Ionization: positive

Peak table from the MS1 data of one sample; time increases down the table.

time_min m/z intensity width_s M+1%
6.23 659.191 4.9e1 3 -
6.23 570.329 2.4e1 5 -
6.23 761.204 2.2e1 4 -
6.23 660.184 2.0e1 3 -
6.24 801.209 5.1e1 3 38
6.27 316.152 4.2e1 4 -
6.27 186.956 3.5e1 24 -
6.28 287.055 3.8e1 3 -
6.29 331.074 4.7e1 3 -
6.29 509.144 4.3e1 3 -
6.31 806.327 5.6e1 2 -
6.32 161.133 6.3e1 4 -
6.32 209.154 2.8e1 2 -
6.32 775.416 2.5e1 3 -
6.33 413.143 3.6e1 3 -
6.33 257.225 3.2e1 3 -
6.33 433.132 2.5e1 3 -
6.33 683.355 5.3e1 3 -
6.33 613.151 3.8e1 4 -
6.34 612.161 2.0e1 4 -
6.35 669.175 8.5e1 3 -
6.35 475.121 2.4e1 2 -
6.36 457.108 5.9e1 4 -
6.37 478.146 3.0e1 4 -
6.38 447.218 6.1e1 2 -
6.39 743.214 4.1e1 4 -
6.40 874.166 9.2e1 4 -
6.40 806.186 9.1e1 3 -
6.40 1574.492 8.3e1 3 87
6.40 817.188 6.9e1 4 -
6.40 804.215 4.9e1 3 -
6.40 866.298 3.4e1 3 -
6.40 418.072 3.0e1 3 -
6.40 775.212 2.1e1 6 -
6.41 810.269 9.5e1 4 -
6.41 255.208 6.9e1 3 -
6.41 965.281 6.5e1 3 -
6.41 833.153 6.2e1 4 44
6.41 832.150 5.7e1 4 -
6.41 281.224 5.6e1 2 -
